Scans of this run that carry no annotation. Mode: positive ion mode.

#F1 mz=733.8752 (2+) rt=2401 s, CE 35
1223.6488	100
1224.6064	77
244.0815	21
1059.5574	16
1225.7533	15
661.1817	11
1060.6821	9
725.0757	9
1205.7050	7
1206.7393	7
909.5512	7
604.1608	6
963.4745	6
725.7554	5
408.3340	5
595.1218	4
1110.7739	3
652.2518	3

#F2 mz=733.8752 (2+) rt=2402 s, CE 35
1223.6466	100
1224.6637	58
1225.7218	24
244.1837	21
725.2740	16
1059.5896	15
661.0906	10
652.4116	10
1206.6667	9
603.6679	8
1060.5815	7
1205.7307	5
612.5453	5
1226.6746	5
1207.8005	5
1110.5991	4
963.5175	4
408.3011	4

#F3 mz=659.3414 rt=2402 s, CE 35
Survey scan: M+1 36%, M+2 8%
489.2485	100
245.1431	21
415.2753	18
387.2384	7

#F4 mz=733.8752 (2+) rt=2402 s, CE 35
1225.6825	100
1224.7096	77
1226.7203	28
1223.8273	21
244.1494	16
726.1477	16
661.7103	11
1060.5259	11
1207.6208	10
1061.6038	9
604.1822	7
1059.6504	6
613.5352	5
605.0092	5
245.2129	5
1206.6523	4
1062.7366	4
725.4368	4

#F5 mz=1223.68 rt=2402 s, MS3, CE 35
1205.6467	100
1206.6931	97
1195.5709	71
979.6429	37
1178.1060	20
909.4008	13
746.5490	12
859.3667	11
1060.6836	11
502.4675	10
841.3103	10
1076.2712	9
1081.7292	9
1161.9600	8
616.3125	8
961.6537	7
1178.9696	6
1069.4667	6

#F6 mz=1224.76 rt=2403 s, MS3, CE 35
1207.6394	100
1196.5004	86
1206.6078	60
980.5767	25
1205.4363	22
963.6722	20
1061.3237	15
616.5541	14
860.6377	14
859.2793	9
704.7779	9
1179.7673	9
1082.6328	8
817.5837	8
597.1359	7
968.7146	7
869.5466	6
1178.8545	6

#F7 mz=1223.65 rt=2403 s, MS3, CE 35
1206.6875	100
1205.5975	54
1195.5946	54
979.5537	24
947.5763	13
962.6003	13
616.4176	12
746.5059	11
1081.6161	8
615.5223	8
1187.8076	8
1177.8018	7
1060.7255	6
1178.7084	6
1161.8127	6
961.9196	6
1025.6923	6
1043.4652	5

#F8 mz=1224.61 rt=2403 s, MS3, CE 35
1206.6343	100
1205.7649	59
1207.7239	50
1195.5573	37
1196.5731	28
980.6951	24
979.4852	21
616.3507	11
962.7225	10
1177.9509	10
1179.4956	8
1109.5884	8
1060.7676	8
961.8164	8
860.5173	8
816.3132	7
615.5570	7
502.3821	7

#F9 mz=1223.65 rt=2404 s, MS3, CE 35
1206.7178	100
1205.6569	89
1195.6167	76
979.5492	51
1178.7327	29
859.5740	18
616.3257	17
962.6290	13
1188.5327	12
825.4918	12
746.5120	11
860.5382	11
951.6201	10
502.3828	8
947.4481	8
1187.3914	8
1177.4042	8
961.4774	7

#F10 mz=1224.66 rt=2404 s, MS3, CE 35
1206.7302	100
1195.7521	61
1205.7866	59
1207.7566	52
1196.7474	33
979.6136	33
980.6152	24
1178.7656	21
860.4410	12
502.4285	12
781.4297	9
962.6874	9
798.4871	8
1179.6348	8
616.3193	7
1061.6418	7
799.3943	7
817.3074	7

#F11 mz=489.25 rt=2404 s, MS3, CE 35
245.1558	100
392.3066	3

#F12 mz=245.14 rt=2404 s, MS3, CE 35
217.2062	100
148.1035	73
227.2112	65
69.9993	17
199.3190	12
130.0888	10
157.9327	5
116.0539	4
102.0371	2

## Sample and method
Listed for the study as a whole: food metagenome, blank sample
Acquired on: LTQ-FT (Thermo Fisher Scientific)
Sample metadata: food: Cheeses (processed); organism: food metagenome
Project: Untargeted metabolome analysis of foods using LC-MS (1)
